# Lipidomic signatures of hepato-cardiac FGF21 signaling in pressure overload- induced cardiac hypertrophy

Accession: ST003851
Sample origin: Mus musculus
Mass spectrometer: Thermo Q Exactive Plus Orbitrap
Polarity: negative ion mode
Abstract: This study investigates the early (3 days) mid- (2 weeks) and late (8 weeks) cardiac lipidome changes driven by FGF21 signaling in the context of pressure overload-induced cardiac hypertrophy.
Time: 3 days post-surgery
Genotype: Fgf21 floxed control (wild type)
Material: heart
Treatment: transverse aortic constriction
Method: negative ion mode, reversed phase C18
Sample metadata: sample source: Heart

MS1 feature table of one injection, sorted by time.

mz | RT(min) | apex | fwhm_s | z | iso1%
397.0113 | 5.55 | 6.4e4 | 28 | - | -
216.8455 | 5.56 | 7.8e4 | 11 | - | -
327.0079 | 5.56 | 5.9e4 | 12 | - | -
212.9972 | 5.58 | 1.1e5 | 8 | - | -
256.9064 | 5.58 | 8.7e4 | 9 | - | -
245.0040 | 5.58 | 8.1e4 | 6 | - | -
287.9038 | 5.59 | 2.1e5 | 10 | - | -
230.9881 | 5.59 | 8.9e4 | 12 | - | -
449.0068 | 5.59 | 6.3e4 | 14 | - | -
243.9135 | 5.59 | 6.1e4 | 11 | - | -
895.5354 | 5.60 | 1.2e5 | 7 | 1 | 57
401.8811 | 5.60 | 8.2e4 | 10 | - | -
765.5769 | 5.61 | 1.1e5 | 9 | - | -
359.8462 | 5.61 | 8.6e4 | 15 | - | -
545.0255 | 5.61 | 7.4e4 | 67 | - | -
358.8485 | 5.61 | 6.9e4 | 11 | - | -
985.4754 | 5.63 | 9.8e4 | 6 | 1 | 57
633.0373 | 5.63 | 6.7e4 | 54 | - | -
198.8635 | 5.64 | 2.5e5 | 11 | - | -
202.8563 | 5.64 | 1.8e5 | 11 | - | -
808.5147 | 5.64 | 9.5e4 | 17 | - | -
238.9945 | 5.64 | 8.1e4 | 70 | - | -
878.5929 | 5.64 | 7.6e4 | 6 | 1 | 64
379.0208 | 5.64 | 7.2e4 | 56 | - | -
219.8322 | 5.64 | 6.9e4 | 11 | - | -
259.9010 | 5.65 | 1.9e5 | 12 | - | -
332.8273 | 5.65 | 1.3e5 | 14 | - | -
431.0161 | 5.65 | 7.4e4 | 86 | - | -
499.0208 | 5.65 | 7.3e4 | 27 | - | -
832.5508 | 5.66 | 1.6e5 | 8 | 1 | 48
920.4401 | 5.66 | 9.4e4 | 9 | - | -
169.0858 | 5.66 | 7.0e4 | 59 | - | -
769.5032 | 5.67 | 2.6e5 | 8 | - | -
162.9975 | 5.67 | 1.0e5 | 53 | - | -
187.1060 | 5.67 | 9.6e4 | 66 | - | -
243.9529 | 5.67 | 6.6e4 | 14 | - | -
161.9124 | 5.67 | 6.4e4 | 16 | - | -
683.0344 | 5.67 | 5.9e4 | 28 | - | -
1085.3679 | 5.68 | 7.1e4 | 10 | - | -
249.0155 | 5.68 | 6.7e4 | 48 | - | -
613.0307 | 5.68 | 6.4e4 | 24 | - | -
489.0380 | 5.68 | 6.3e4 | 6 | - | -
629.0619 | 5.68 | 6.3e4 | 23 | - | -
950.5929 | 5.68 | 6.2e4 | 5 | - | -
627.0461 | 5.68 | 6.2e4 | 31 | - | -
228.9921 | 5.68 | 6.1e4 | 16 | - | -
1003.4259 | 5.69 | 1.0e5 | 11 | - | -
389.0060 | 5.69 | 8.6e4 | 22 | - | -
924.5773 | 5.69 | 8.5e4 | 7 | - | -
347.0140 | 5.69 | 6.8e4 | 82 | - | -
515.0518 | 5.69 | 6.7e4 | 90 | - | -
591.0476 | 5.69 | 6.2e4 | 10 | - | -
790.5033 | 5.70 | 1.4e5 | 19 | 1 | 58
415.0216 | 5.70 | 1.2e5 | 13 | - | -
770.5068 | 5.70 | 1.1e5 | 8 | - | -
764.5240 | 5.70 | 1.1e5 | 9 | 1 | 51
245.0040 | 5.70 | 9.2e4 | 6 | - | -
599.0349 | 5.70 | 7.4e4 | 25 | - | -
481.0129 | 5.70 | 6.6e4 | 84 | - | -
493.0496 | 5.70 | 6.5e4 | 23 | - | -
571.0409 | 5.70 | 6.3e4 | 51 | - | -
425.0256 | 5.70 | 6.1e4 | 20 | - | -
341.0043 | 5.71 | 1.5e5 | 52 | - | -
233.0039 | 5.71 | 1.4e5 | 106 | - | -
212.9971 | 5.71 | 1.0e5 | 5 | - | -
527.0348 | 5.71 | 7.4e4 | 82 | - | -
495.0285 | 5.71 | 7.3e4 | 19 | - | -
631.0412 | 5.71 | 6.6e4 | 38 | - | -
221.0036 | 5.71 | 6.5e4 | 78 | - | -
525.0191 | 5.71 | 6.2e4 | 7 | - | -
193.0860 | 5.71 | 6.1e4 | 20 | - | -
625.0310 | 5.71 | 6.0e4 | 17 | - | -
293.1763 | 5.72 | 9.6e4 | 38 | - | -
403.0214 | 5.72 | 8.8e4 | 80 | - | -
1083.3679 | 5.72 | 8.4e4 | 12 | - | -
277.0107 | 5.72 | 7.5e4 | 14 | - | -
319.0390 | 5.72 | 6.9e4 | 74 | - | -
415.0019 | 5.72 | 6.5e4 | 16 | - | -
286.9962 | 5.72 | 6.2e4 | 13 | - | -
541.0503 | 5.72 | 5.9e4 | 8 | - | -
513.0362 | 5.73 | 7.4e4 | 44 | - | -
230.9876 | 5.73 | 7.1e4 | 7 | - | -
445.0121 | 5.73 | 7.1e4 | 40 | - | -
473.0052 | 5.73 | 6.8e4 | 54 | - | -
925.4086 | 5.74 | 1.6e5 | 9 | 1 | 64
1084.3677 | 5.74 | 1.2e5 | 9 | - | -
808.5510 | 5.74 | 1.2e5 | 13 | 1 | 58
205.0086 | 5.74 | 9.5e4 | 29 | - | -
513.0193 | 5.74 | 8.2e4 | 8 | - | -
451.0027 | 5.74 | 8.0e4 | 80 | - | -
208.9835 | 5.74 | 7.7e4 | 94 | - | -
182.9863 | 5.74 | 7.6e4 | 85 | - | -
365.0049 | 5.74 | 7.6e4 | 62 | - | -
271.0012 | 5.74 | 7.3e4 | 41 | - | -
665.0441 | 5.74 | 7.2e4 | 21 | - | -
565.0122 | 5.74 | 7.0e4 | 87 | - | -
331.0029 | 5.74 | 6.7e4 | 38 | - | -
234.9832 | 5.74 | 6.6e4 | 53 | - | -
637.0503 | 5.74 | 6.4e4 | 19 | - | -
261.0157 | 5.74 | 6.3e4 | 13 | - | -
179.0114 | 5.74 | 6.2e4 | 15 | - | -
854.4956 | 5.75 | 1.9e5 | 10 | 1 | 64
281.0056 | 5.75 | 8.9e4 | 28 | - | -
358.9956 | 5.75 | 7.3e4 | 45 | - | -
591.0280 | 5.75 | 7.1e4 | 17 | - | -
627.0288 | 5.75 | 6.0e4 | 46 | - | -
675.0471 | 5.77 | 8.0e4 | 34 | - | -
421.0122 | 5.77 | 6.9e4 | 68 | - | -
998.4920 | 5.77 | 6.6e4 | 10 | - | -
495.0457 | 5.77 | 6.5e4 | 32 | - | -
569.0436 | 5.77 | 6.1e4 | 5 | - | -
795.5187 | 5.78 | 1.2e5 | 10 | 1 | 53
262.9951 | 5.78 | 1.1e5 | 92 | - | -
479.0338 | 5.78 | 9.0e4 | 85 | - | -
657.0565 | 5.78 | 8.4e4 | 64 | - | -
569.0244 | 5.78 | 8.2e4 | 60 | - | -
236.9953 | 5.78 | 7.5e4 | 69 | - | -
485.0247 | 5.78 | 7.4e4 | 84 | - | -
449.0236 | 5.78 | 7.1e4 | 40 | - | -
707.0535 | 5.78 | 6.9e4 | 38 | - | -
381.0197 | 5.78 | 6.7e4 | 19 | - | -
585.0194 | 5.78 | 5.9e4 | 7 | - | -
355.0202 | 5.79 | 1.8e5 | 89 | - | -
335.0141 | 5.79 | 6.8e4 | 80 | - | -
287.0326 | 5.79 | 6.5e4 | 24 | - | -
531.0271 | 5.79 | 6.3e4 | 81 | - | -
999.4914 | 5.80 | 1.2e5 | 11 | 1 | 57
220.8867 | 5.80 | 7.9e4 | 18 | - | -
949.4758 | 5.80 | 7.1e4 | 14 | - | -
463.0225 | 5.80 | 7.0e4 | 63 | - | -
744.4980 | 5.81 | 8.4e4 | 10 | - | -
375.0093 | 5.81 | 7.9e4 | 10 | - | -
367.0040 | 5.81 | 6.8e4 | 32 | - | -
645.0371 | 5.81 | 6.3e4 | 27 | - | -
507.0284 | 5.81 | 6.3e4 | 72 | - | -
563.0334 | 5.83 | 7.3e4 | 42 | - | -
348.9934 | 5.83 | 6.5e4 | 57 | - | -
635.0539 | 5.83 | 6.5e4 | 21 | - | -
946.4550 | 5.83 | 6.1e4 | 6 | - | -
321.0182 | 5.84 | 7.7e4 | 79 | - | -
345.0182 | 5.84 | 6.6e4 | 20 | - | -
595.0402 | 5.84 | 6.5e4 | 41 | - | -
686.4772 | 5.84 | 6.5e4 | 7 | - | -
525.0559 | 5.84 | 6.4e4 | 28 | - | -
639.0289 | 5.84 | 5.9e4 | 18 | - | -
303.0075 | 5.85 | 6.9e4 | 37 | - | -
589.0318 | 5.86 | 6.8e4 | 82 | - | -
435.0274 | 5.86 | 6.7e4 | 39 | - | -
778.5696 | 5.88 | 1.6e5 | 6 | 1 | 53
835.5703 | 5.88 | 1.1e5 | 19 | - | -
479.0147 | 5.88 | 6.4e4 | 6 | - | -
581.0246 | 5.88 | 6.2e4 | 55 | - | -
848.5463 | 5.89 | 1.6e5 | 15 | - | -
892.5476 | 5.90 | 1.8e5 | 6 | 1 | 58
154.9913 | 5.90 | 8.7e4 | 67 | - | -
161.9123 | 5.90 | 6.7e4 | 13 | - | -
834.5670 | 5.91 | 2.0e5 | 15 | - | -
243.9529 | 5.91 | 8.4e4 | 9 | - | -
260.8992 | 5.91 | 6.1e4 | 14 | - | -
845.4287 | 5.92 | 2.3e5 | 8 | 1 | 54
401.8812 | 5.92 | 1.3e5 | 7 | - | -
266.9899 | 5.92 | 7.8e4 | 85 | - | -
255.0062 | 5.92 | 7.5e4 | 35 | - | -
790.5400 | 5.93 | 1.9e5 | 9 | 1 | 52
245.0041 | 5.93 | 8.4e4 | 12 | - | -
435.0079 | 5.93 | 5.9e4 | 93 | - | -
207.0042 | 5.95 | 6.7e4 | 77 | - | -
621.0381 | 5.95 | 6.5e4 | 78 | - | -
180.9883 | 5.97 | 1.1e5 | 92 | - | -
703.0416 | 5.97 | 6.6e4 | 3 | - | -
274.9960 | 5.98 | 7.8e4 | 91 | - | -
230.9880 | 5.98 | 7.4e4 | 8 | - | -
234.9996 | 5.99 | 1.0e5 | 104 | - | -
308.9980 | 5.99 | 9.5e4 | 54 | - | -
231.0049 | 6.00 | 7.1e4 | 22 | - | -
467.0142 | 6.00 | 7.0e4 | 77 | - | -
941.5414 | 6.01 | 6.3e4 | 8 | - | -
260.9992 | 6.01 | 6.2e4 | 7 | - | -
975.4910 | 6.02 | 2.6e5 | 10 | 1 | 56
766.5398 | 6.02 | 8.5e4 | 10 | 1 | 45
894.5493 | 6.02 | 8.2e4 | 10 | 1 | 51
813.5494 | 6.03 | 2.3e5 | 9 | 1 | 34
974.4926 | 6.03 | 1.2e5 | 9 | - | -
276.9916 | 6.03 | 8.6e4 | 79 | - | -
371.0151 | 6.04 | 1.1e5 | 103 | - | -
940.5387 | 6.04 | 1.0e5 | 12 | - | -
359.0143 | 6.04 | 7.0e4 | 42 | - | -
397.0114 | 6.04 | 6.9e4 | 18 | - | -
597.0187 | 6.04 | 6.2e4 | 21 | - | -
381.0201 | 6.04 | 5.9e4 | 24 | - | -
195.0064 | 6.05 | 6.1e4 | 52 | - | -
204.9886 | 6.06 | 8.4e4 | 84 | - | -
289.0118 | 6.06 | 8.1e4 | 38 | - | -
209.0036 | 6.07 | 1.4e5 | 86 | - | -
712.4931 | 6.08 | 1.9e5 | 12 | 1 | 43
849.6218 | 6.08 | 6.9e4 | 5 | - | -
186.9978 | 6.10 | 1.1e5 | 86 | - | -
230.9881 | 6.11 | 8.4e4 | 14 | - | -
200.8505 | 6.13 | 1.1e5 | 10 | - | -
194.9878 | 6.13 | 1.1e5 | 59 | - | -
401.8812 | 6.14 | 2.1e5 | 12 | - | -
287.9038 | 6.14 | 2.0e5 | 14 | - | -
832.5511 | 6.16 | 1.3e5 | 11 | 1 | 66
216.8455 | 6.16 | 8.9e4 | 17 | - | -
243.9135 | 6.16 | 7.2e4 | 28 | - | -
277.8749 | 6.16 | 6.9e4 | 12 | - | -
245.0042 | 6.17 | 7.3e4 | 7 | - | -
164.8943 | 6.17 | 6.1e4 | 21 | - | -
402.8815 | 6.19 | 8.1e4 | 12 | - | -
249.0155 | 6.19 | 5.9e4 | 33 | - | -
413.0059 | 6.20 | 8.2e4 | 41 | - | -
283.7818 | 6.20 | 7.2e4 | 10 | - | -
247.0198 | 6.20 | 6.7e4 | 19 | - | -
169.0858 | 6.20 | 5.9e4 | 34 | - | -
229.8612 | 6.21 | 1.2e5 | 14 | - | -
787.5397 | 6.21 | 8.9e4 | 7 | - | -
245.0040 | 6.21 | 8.6e4 | 2 | - | -
327.0078 | 6.21 | 6.4e4 | 19 | - | -
838.5615 | 6.22 | 2.4e5 | 16 | 1 | 51
491.3419 | 6.22 | 1.4e5 | 5 | - | -
926.5934 | 6.23 | 1.1e5 | 11 | 1 | 63
183.8551 | 6.23 | 9.3e4 | 13 | - | -
180.9907 | 6.23 | 7.7e4 | 22 | - | -
456.8332 | 6.23 | 6.9e4 | 15 | - | -
197.8557 | 6.23 | 6.4e4 | 8 | - | -
219.8322 | 6.25 | 1.1e5 | 13 | - | -
349.8172 | 6.25 | 9.9e4 | 12 | - | -
220.9837 | 6.25 | 7.8e4 | 86 | - | -
193.0861 | 6.25 | 7.3e4 | 30 | - | -
641.3591 | 6.25 | 6.8e4 | 5 | - | -
359.8461 | 6.26 | 1.8e5 | 16 | - | -
537.3294 | 6.26 | 1.6e5 | 5 | 1 | 22
495.0287 | 6.26 | 7.4e4 | 32 | - | -
227.9066 | 6.26 | 7.3e4 | 13 | - | -
243.8993 | 6.26 | 6.9e4 | 11 | - | -
242.9057 | 6.26 | 6.2e4 | 14 | - | -
256.9064 | 6.27 | 1.8e5 | 12 | - | -
243.9529 | 6.27 | 9.9e4 | 15 | - | -
358.8483 | 6.27 | 9.2e4 | 23 | - | -
230.9881 | 6.27 | 8.4e4 | 10 | - | -
304.8319 | 6.27 | 7.1e4 | 5 | - | -
525.0192 | 6.27 | 6.7e4 | 20 | - | -
313.0122 | 6.27 | 6.7e4 | 30 | - | -
202.8583 | 6.27 | 5.9e4 | 10 | - | -
161.9124 | 6.28 | 1.9e5 | 5 | - | -
301.9559 | 6.28 | 1.9e5 | 16 | - | -
183.9162 | 6.28 | 7.3e4 | 12 | - | -
324.7954 | 6.28 | 7.2e4 | 9 | - | -
471.0088 | 6.28 | 6.8e4 | 57 | - | -
820.5511 | 6.29 | 1.8e5 | 8 | 1 | 54
314.8610 | 6.29 | 1.4e5 | 7 | - | -
356.9082 | 6.29 | 1.1e5 | 6 | - | -
244.9169 | 6.29 | 7.8e4 | 33 | - | -
331.8294 | 6.29 | 7.6e4 | 13 | - | -
210.9160 | 6.29 | 7.3e4 | 29 | - | -
633.0372 | 6.29 | 6.3e4 | 26 | - | -
343.8535 | 6.30 | 1.8e5 | 6 | - | -
866.5929 | 6.30 | 1.2e5 | 7 | - | -
339.2004 | 6.30 | 1.2e5 | 6 | - | -
871.4441 | 6.30 | 1.2e5 | 5 | - | -
585.1988 | 6.30 | 1.0e5 | 3 | - | -
196.9006 | 6.30 | 1.0e5 | 3 | - | -
298.8657 | 6.30 | 9.7e4 | 6 | - | -
220.8868 | 6.30 | 8.3e4 | 9 | - | -
297.8678 | 6.30 | 7.8e4 | 4 | - | -
609.0384 | 6.30 | 7.1e4 | 78 | - | -
399.0102 | 6.30 | 6.7e4 | 85 | - | -
340.8599 | 6.32 | 2.6e5 | 5 | - | -
937.4540 | 6.32 | 2.3e5 | 5 | - | -
473.2828 | 6.32 | 2.3e5 | 7 | 1 | 23
311.1691 | 6.32 | 2.1e5 | 6 | - | -
911.4385 | 6.32 | 1.7e5 | 5 | - | -
862.4345 | 6.32 | 1.6e5 | 4 | - | -
874.4339 | 6.32 | 1.6e5 | 4 | - | -
505.3511 | 6.32 | 1.6e5 | 5 | - | -
776.5145 | 6.32 | 1.6e5 | 15 | - | -
297.1627 | 6.32 | 1.4e5 | 7 | - | -
800.5245 | 6.32 | 1.3e5 | 5 | - | -
846.5300 | 6.32 | 1.2e5 | 6 | - | -
183.9333 | 6.32 | 1.0e5 | 8 | - | -
529.2377 | 6.32 | 1.0e5 | 6 | 1 | 56
483.0089 | 6.32 | 8.6e4 | 86 | - | -
245.0040 | 6.32 | 8.5e4 | 8 | - | -
463.0228 | 6.32 | 8.0e4 | 18 | - | -
559.0410 | 6.32 | 7.1e4 | 66 | - | -
671.0356 | 6.32 | 6.1e4 | 45 | - | -
206.9718 | 6.35 | 2.4e5 | 8 | - | -
178.9766 | 6.35 | 2.3e5 | 9 | - | -
802.5395 | 6.35 | 2.0e5 | 5 | 1 | 52
764.5145 | 6.35 | 1.6e5 | 8 | - | -
694.4816 | 6.35 | 1.4e5 | 7 | - | -
176.9970 | 6.35 | 1.3e5 | 8 | - | -
531.2377 | 6.35 | 1.2e5 | 7 | - | -
797.5346 | 6.35 | 1.2e5 | 5 | - | -
868.5547 | 6.35 | 1.2e5 | 7 | - | -
194.9233 | 6.35 | 1.1e5 | 9 | - | -
567.0283 | 6.35 | 1.0e5 | 6 | - | -
861.5431 | 6.35 | 8.3e4 | 5 | - | -
228.9922 | 6.35 | 8.3e4 | 13 | - | -
539.0349 | 6.35 | 7.8e4 | 49 | - | -
528.2385 | 6.35 | 7.8e4 | 5 | - | -
902.5930 | 6.35 | 7.5e4 | 6 | 1 | 85
885.5497 | 6.35 | 7.5e4 | 5 | - | -
269.0055 | 6.35 | 7.5e4 | 89 | - | -
215.0130 | 6.35 | 7.2e4 | 13 | - | -
286.9962 | 6.35 | 7.2e4 | 31 | - | -
347.0339 | 6.35 | 6.6e4 | 5 | - | -
249.9781 | 6.35 | 6.4e4 | 6 | - | -
695.0544 | 6.35 | 6.1e4 | 10 | - | -
259.0010 | 6.36 | 1.7e5 | 102 | - | -
368.9997 | 6.36 | 8.3e4 | 88 | - | -
615.0461 | 6.36 | 8.2e4 | 69 | - | -
315.0278 | 6.36 | 6.5e4 | 11 | - | -
651.0484 | 6.36 | 6.2e4 | 23 | - | -
651.0284 | 6.36 | 5.9e4 | 82 | - | -
226.9944 | 6.38 | 1.7e5 | 86 | - | -
198.9408 | 6.38 | 1.1e5 | 9 | - | -
255.0260 | 6.38 | 9.4e4 | 6 | - | -
315.0078 | 6.38 | 9.0e4 | 34 | - | -
223.0192 | 6.38 | 7.5e4 | 6 | - | -
217.0087 | 6.38 | 6.4e4 | 12 | - | -
273.0169 | 6.39 | 1.5e5 | 10 | - | -
190.8873 | 6.39 | 1.3e5 | 7 | - | -
712.4932 | 6.39 | 1.1e5 | 5 | - | -
547.0214 | 6.39 | 9.4e4 | 37 | - | -
505.0118 | 6.39 | 7.9e4 | 85 | - | -
791.5288 | 6.40 | 2.5e5 | 11 | - | -
792.5467 | 6.40 | 1.9e5 | 12 | - | -
841.5367 | 6.40 | 1.7e5 | 10 | - | -
204.9395 | 6.40 | 1.5e5 | 24 | - | -
623.0338 | 6.40 | 1.1e5 | 7 | - | -
611.0342 | 6.40 | 8.3e4 | 63 | - | -
740.5145 | 6.41 | 2.5e5 | 8 | - | -
849.7516 | 6.41 | 1.6e5 | 5 | - | -
497.0247 | 6.41 | 1.0e5 | 36 | - | -
559.0213 | 6.41 | 8.9e4 | 11 | - | -
367.0206 | 6.41 | 7.7e4 | 86 | - | -
834.5676 | 6.42 | 1.6e5 | 14 | 1 | 57
201.9399 | 6.42 | 1.2e5 | 6 | - | -
202.9387 | 6.42 | 1.1e5 | 15 | - | -
265.0106 | 6.42 | 1.1e5 | 32 | - | -
240.9920 | 6.42 | 7.3e4 | 9 | - | -
187.8876 | 6.42 | 7.1e4 | 6 | - | -
212.9973 | 6.43 | 1.3e5 | 14 | - | -
164.8941 | 6.43 | 1.2e5 | 10 | - | -
162.8921 | 6.44 | 1.9e5 | 24 | - | -
160.8914 | 6.44 | 1.4e5 | 21 | - | -
300.9918 | 6.44 | 1.2e5 | 4 | - | -
158.8917 | 6.44 | 1.0e5 | 10 | - | -
533.0425 | 6.44 | 7.7e4 | 30 | - | -
918.5478 | 6.45 | 2.1e5 | 17 | - | -
159.8925 | 6.45 | 2.0e5 | 13 | - | -
161.8927 | 6.45 | 1.5e5 | 10 | - | -
156.8935 | 6.45 | 1.4e5 | 18 | - | -
503.0156 | 6.45 | 1.0e5 | 16 | - | -
842.5292 | 6.45 | 8.6e4 | 14 | - | -
399.0268 | 6.45 | 7.2e4 | 49 | - | -
912.5610 | 6.47 | 2.2e5 | 4 | - | -
904.5121 | 6.47 | 1.9e5 | 8 | - | -
792.5355 | 6.47 | 1.1e5 | 9 | - | -
169.0857 | 6.48 | 1.1e5 | 6 | - | -
511.0399 | 6.48 | 9.6e4 | 27 | - | -
545.0254 | 6.48 | 9.4e4 | 17 | - | -
323.0137 | 6.49 | 1.7e5 | 11 | - | -
214.9930 | 6.49 | 1.2e5 | 24 | - | -
371.0154 | 6.49 | 1.0e5 | 21 | - | -
368.9998 | 6.49 | 1.0e5 | 27 | - | -
625.0491 | 6.49 | 7.2e4 | 3 | - | -
790.5227 | 6.50 | 2.3e5 | 3 | - | -
218.9878 | 6.50 | 1.5e5 | 3 | - | -
487.0205 | 6.50 | 1.4e5 | 4 | - | -
401.0059 | 6.50 | 1.2e5 | 27 | - | -
451.0025 | 6.50 | 9.0e4 | 5 | - | -
409.0309 | 6.50 | 8.3e4 | 13 | - | -
573.0372 | 6.50 | 6.2e4 | 9 | - | -
301.0113 | 6.50 | 6.1e4 | 4 | - | -
419.0329 | 6.51 | 1.0e5 | 43 | - | -
193.0860 | 6.51 | 6.3e4 | 9 | - | -
732.4979 | 6.52 | 9.0e4 | 7 | - | -
245.0037 | 6.52 | 8.5e4 | 6 | - | -
154.9912 | 6.52 | 8.2e4 | 29 | - | -
220.9836 | 6.52 | 7.4e4 | 25 | - | -
286.9961 | 6.52 | 6.3e4 | 17 | - | -
998.4913 | 6.53 | 2.6e5 | 21 | - | -
919.5511 | 6.53 | 1.1e5 | 10 | - | -
197.0021 | 6.53 | 1.1e5 | 26 | - | -
527.0152 | 6.53 | 8.6e4 | 18 | - | -
421.0117 | 6.53 | 8.1e4 | 16 | - | -
168.9902 | 6.53 | 7.0e4 | 6 | - | -
467.0142 | 6.53 | 6.9e4 | 19 | - | -
271.0011 | 6.53 | 6.8e4 | 23 | - | -
453.0185 | 6.53 | 6.1e4 | 17 | - | -
746.5053 | 6.53 | 6.1e4 | 11 | - | -
431.0331 | 6.54 | 9.3e4 | 7 | - | -
228.9921 | 6.54 | 8.8e4 | 7 | - | -
321.0180 | 6.54 | 8.7e4 | 23 | - | -
224.9975 | 6.54 | 8.2e4 | 28 | - | -
473.0049 | 6.54 | 7.8e4 | 16 | - | -
523.0402 | 6.54 | 7.5e4 | 6 | - | -
495.0458 | 6.54 | 6.3e4 | 5 | - | -
